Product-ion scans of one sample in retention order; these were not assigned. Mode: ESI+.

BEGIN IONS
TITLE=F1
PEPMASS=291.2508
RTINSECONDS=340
109.070 369
151.086 999
151.114 286
163.119 363
173.097 388
176.095 325
181.057 305
195.147 325
215.021 445
258.194 369
END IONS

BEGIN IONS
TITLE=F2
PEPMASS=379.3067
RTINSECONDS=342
91.075 271
149.127 291
186.085 281
233.080 407
239.122 306
239.146 522
337.060 301
348.287 281
377.225 291
379.304 999
END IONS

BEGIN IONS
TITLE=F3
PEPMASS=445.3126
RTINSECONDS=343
126.095 28
151.105 26
219.176 28
233.074 59
278.149 33
313.157 26
330.285 29
347.203 33
443.064 26
445.311 999
END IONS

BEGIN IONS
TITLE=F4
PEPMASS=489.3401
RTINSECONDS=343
149.061 79
175.085 68
176.045 63
192.136 71
267.027 64
269.133 63
277.073 70
371.105 70
487.289 85
489.338 999
END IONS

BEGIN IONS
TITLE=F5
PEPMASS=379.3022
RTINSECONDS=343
133.072 209
175.021 999
176.019 195
177.111 249
193.024 289
249.081 550
267.116 190
305.154 259
323.162 256
377.228 280
END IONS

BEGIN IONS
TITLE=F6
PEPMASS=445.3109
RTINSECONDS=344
105.032 49
149.061 32
171.103 47
233.081 52
251.123 61
271.195 32
290.133 30
443.207 37
443.309 32
445.308 999
END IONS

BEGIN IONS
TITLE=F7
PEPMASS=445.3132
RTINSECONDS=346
170.074 101
183.145 73
206.095 76
233.079 99
241.130 72
288.122 80
306.204 114
407.057 83
443.277 127
445.314 999
END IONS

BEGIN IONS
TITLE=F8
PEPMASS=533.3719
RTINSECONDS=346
129.068 122
193.111 112
233.078 113
365.139 110
369.195 127
371.226 98
454.116 101
459.292 117
531.367 225
533.374 999
END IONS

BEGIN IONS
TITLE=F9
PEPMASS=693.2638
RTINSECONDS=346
99.083 69
177.115 133
337.111 193
351.120 549
352.108 105
365.134 999
366.138 182
379.252 120
381.110 168
691.416 75
END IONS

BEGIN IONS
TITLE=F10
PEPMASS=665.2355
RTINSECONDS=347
129.066 66
175.103 65
337.105 990
338.109 225
349.185 65
351.113 999
351.165 103
352.122 182
663.260 96
663.426 153
END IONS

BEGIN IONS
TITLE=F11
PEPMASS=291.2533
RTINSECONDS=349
141.141 658
155.075 759
165.046 999
165.090 974
181.094 683
189.138 620
193.127 860
204.950 948
255.227 594
273.214 658
END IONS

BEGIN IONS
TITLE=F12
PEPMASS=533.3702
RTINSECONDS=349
105.034 146
149.060 999
150.060 118
193.084 216
194.086 83
307.118 757
308.123 141
351.142 94
517.191 87
533.364 552
END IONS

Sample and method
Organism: Homo sapiens
Instrument: maXis
Method: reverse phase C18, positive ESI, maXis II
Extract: 80% methanol
Treatment: decomposition of donor body outdoors
Material: skin swab
Clinical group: deceased
Data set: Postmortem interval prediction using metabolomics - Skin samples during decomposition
